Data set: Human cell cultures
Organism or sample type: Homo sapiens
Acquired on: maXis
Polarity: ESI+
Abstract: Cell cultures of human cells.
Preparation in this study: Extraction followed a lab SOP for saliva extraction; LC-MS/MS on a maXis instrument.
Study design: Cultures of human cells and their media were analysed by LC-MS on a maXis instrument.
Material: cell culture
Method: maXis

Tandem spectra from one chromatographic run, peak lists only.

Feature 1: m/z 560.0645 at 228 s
major (>15%): [231.075,261.022,274.104,354.052,355.064,356.064,364.023,382.018,446.001]
minor (<15%): [486.949]

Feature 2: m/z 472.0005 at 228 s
major (>15%): [189.072,232.084,233.084,244.104,302.041,303.086,356.062,392.033,422.050,441.975]

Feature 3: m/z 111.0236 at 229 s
major (>15%): [97.011,99.987,100.014,100.037,106.018]

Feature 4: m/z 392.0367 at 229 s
major (>15%): [202.097,261.025,262.031,273.090,274.100,355.066,356.063,363.025,383.039,392.031]

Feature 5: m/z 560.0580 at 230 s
major (>15%): [235.074,255.084,261.021,271.020,273.090,274.094,282.969,355.066,363.027,507.861]

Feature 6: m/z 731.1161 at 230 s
major (>15%): [355.064,356.083,377.049,379.036]
minor (<15%): [197.059,295.033,378.049,379.058,396.065,680.622]

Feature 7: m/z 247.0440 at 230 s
major (>15%): [120.092,158.993,174.003,206.024,224.024,224.098,227.080,230.116,236.035,243.024]

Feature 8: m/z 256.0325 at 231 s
major (>15%): [131.976,183.014,195.913,204.997,227.084,233.938,237.166,245.028,245.103,253.026]

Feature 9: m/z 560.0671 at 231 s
major (>15%): [243.077,244.095,257.082,347.012,349.024,355.063,356.064,360.013,381.026,393.025]

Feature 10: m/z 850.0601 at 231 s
major (>15%): [129.099,254.124,355.062,563.959,698.403,808.003,808.991,810.006,847.304,850.055]

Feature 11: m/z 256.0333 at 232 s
major (>15%): [158.985,174.018,181.068,184.022,199.167,201.022,215.895,239.036,245.019,251.917]

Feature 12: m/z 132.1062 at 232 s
major (>15%): [86.098,87.100,132.103]

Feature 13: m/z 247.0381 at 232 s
major (>15%): [147.967,150.017,181.058,187.868,226.090,227.082,228.232,231.158,233.012,236.037]

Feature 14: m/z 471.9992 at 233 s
major (>15%): [194.090,258.106,289.082,331.187,355.078,359.004,362.024,393.036,407.964,462.043]

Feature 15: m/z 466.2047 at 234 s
major (>15%): [132.091,160.038,186.054,227.084,244.093,305.937,307.161,313.021,370.035,466.211]

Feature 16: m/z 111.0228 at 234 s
major (>15%): [98.418,98.517,99.514,100.512,108.512,109.515]
minor (<15%): [89.240,101.035,108.487]

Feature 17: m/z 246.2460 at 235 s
major (>15%): [246.242]
minor (<15%): [183.039,185.013,192.913,217.140,224.055,226.088,228.100,229.236,233.026]

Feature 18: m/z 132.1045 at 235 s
major (>15%): [86.097,114.933,132.103]
minor (<15%): [111.018,111.032]

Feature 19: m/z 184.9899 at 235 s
major (>15%): [114.958,115.968,117.949,117.984,126.971,132.971,143.960,161.969,163.115,179.980]

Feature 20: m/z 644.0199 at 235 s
major (>15%): [215.141,260.101,295.153,345.248,464.701,561.955,599.874,617.171,620.015,644.012]

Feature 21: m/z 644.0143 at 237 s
major (>15%): [315.209,344.712,355.053,370.004,519.441,534.906,543.011,631.077,639.923,644.021]

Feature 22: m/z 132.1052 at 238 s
major (>15%): [86.100,89.058,113.076,113.949,132.102]

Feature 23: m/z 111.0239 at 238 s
major (>15%): [98.515,99.514,100.509,108.521,109.520]
minor (<15%): [87.011,97.009,98.660]

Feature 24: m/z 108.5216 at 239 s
major (>15%): [87.007,89.012,98.013]

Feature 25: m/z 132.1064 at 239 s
major (>15%): [86.095,106.032,111.015,112.961,113.967,116.971]
minor (<15%): [108.962]

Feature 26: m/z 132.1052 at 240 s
major (>15%): [86.098,132.103]
minor (<15%): [98.013,111.023,113.969,114.965,120.029]

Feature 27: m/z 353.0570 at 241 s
major (>15%): [128.057,174.057,177.103,196.904,243.084,261.021,271.074,287.059,291.835,309.122]

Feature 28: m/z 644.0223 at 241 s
major (>15%): [84.080,176.069,298.172,393.236,466.746,512.125,523.799,576.355,583.359,584.162]

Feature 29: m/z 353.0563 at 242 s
major (>15%): [174.059,257.096,270.894,271.074,273.090,287.027,309.126,316.838,330.822,335.143]

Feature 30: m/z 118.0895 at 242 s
major (>15%): [76.936,118.088]
minor (<15%): [115.960]

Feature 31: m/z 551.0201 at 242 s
major (>15%): [133.977,156.097,275.902,348.046,491.724,527.007,527.994,528.981,537.992,545.949]

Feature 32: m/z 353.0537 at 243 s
major (>15%): [166.050,173.100,211.030,261.025,271.074,298.901,335.274]
minor (<15%): [86.004,192.118,272.093]

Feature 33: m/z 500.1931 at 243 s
major (>15%): [114.038,120.082,121.089,160.050,166.088,335.095,341.148,415.772,438.729,441.946]

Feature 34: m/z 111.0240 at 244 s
major (>15%): [79.017,97.009,98.965,100.020,100.097,106.018,106.883,109.024]

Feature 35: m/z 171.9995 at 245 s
major (>15%): [130.968,148.979]
minor (<15%): [102.093,117.956,125.964,151.147,153.134,158.993,167.951,170.072]

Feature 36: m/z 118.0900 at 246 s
major (>15%): [99.515,118.087]
minor (<15%): [106.518]

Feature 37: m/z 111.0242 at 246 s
major (>15%): [77.999,99.015,102.948,111.025]

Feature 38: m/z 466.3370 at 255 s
major (>15%): [171.129,209.130,213.159,253.967,281.825,412.275,413.295,430.298,431.284,448.306]

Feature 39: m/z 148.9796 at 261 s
major (>15%): [89.938,91.905,130.972]

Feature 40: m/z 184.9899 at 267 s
major (>15%): [98.964,114.956,115.965,135.981,140.994,143.962,161.974,167.984,179.978,182.984]

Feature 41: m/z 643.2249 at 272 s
major (>15%): [86.097,128.055,174.045,174.063,213.020,309.125,310.134,537.958,643.234]
minor (<15%): [175.057]

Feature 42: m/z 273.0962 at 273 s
major (>15%): [205.068,255.087,273.094]
minor (<15%): [119.090,135.083,161.130,190.878,233.904,256.921,257.145]

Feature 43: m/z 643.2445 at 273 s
major (>15%): [177.116,207.097,264.139,268.160,293.100,309.127,310.138,311.121,323.900,335.107]

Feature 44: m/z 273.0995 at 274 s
major (>15%): [244.913,254.248,256.287,273.098]
minor (<15%): [173.872]

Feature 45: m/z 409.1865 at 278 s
major (>15%): [157.975,160.045,161.050,193.870,217.065,220.040,250.145,307.914,335.109,409.181]

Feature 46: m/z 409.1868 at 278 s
major (>15%): [120.080,132.104,160.047,217.072,220.038,262.803,298.143,335.101,337.804,409.182]

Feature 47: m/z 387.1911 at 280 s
major (>15%): [105.071,119.057,129.054,305.945]
minor (<15%): [106.077,163.060,210.983,234.038,281.100,367.908]

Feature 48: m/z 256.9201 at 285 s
major (>15%): [174.899,186.917,202.864,210.890,213.928,233.903,233.938,235.915,237.154,251.907]

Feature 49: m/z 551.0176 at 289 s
major (>15%): [254.102,259.932,307.995,317.937,384.783,415.772,421.839,460.993,527.983,538.002]

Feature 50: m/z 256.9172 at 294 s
major (>15%): [113.028,128.114,215.927,228.900,233.894,242.879,251.022,251.911,253.917,255.140]

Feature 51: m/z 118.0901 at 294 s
major (>15%): [99.952]

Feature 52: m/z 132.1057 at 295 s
major (>15%): [86.099,100.015,111.023,117.963,132.106]
minor (<15%): [112.023,114.954]

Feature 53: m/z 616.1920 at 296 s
major (>15%): [117.090,179.042,216.928,282.842,355.036,483.125,498.169,499.145,557.171,558.158]

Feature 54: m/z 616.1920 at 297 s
major (>15%): [235.995,255.193,467.101,483.122,498.141,499.166,545.679,557.150,558.158,614.174]

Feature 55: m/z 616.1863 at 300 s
major (>15%): [497.142,498.150,499.154,557.165,558.171,614.170]
minor (<15%): [483.130,496.152,556.156,559.173]

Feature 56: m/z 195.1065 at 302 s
major (>15%): [95.052,118.966,167.070,176.955,193.104]

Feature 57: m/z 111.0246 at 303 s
major (>15%): [88.006,89.002,97.012,109.022]

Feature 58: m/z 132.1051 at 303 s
major (>15%): [111.018,113.963,132.105]
minor (<15%): [79.001,86.094,100.014,115.959,118.966,120.026]

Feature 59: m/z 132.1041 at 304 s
major (>15%): [79.001,97.009,98.006,100.018,101.009,109.021,110.020,111.022,113.963,132.106]

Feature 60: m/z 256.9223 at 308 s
major (>15%): [115.968,129.074,133.975,189.985,215.891,233.902,235.895,243.904,251.916]
minor (<15%): [246.900]
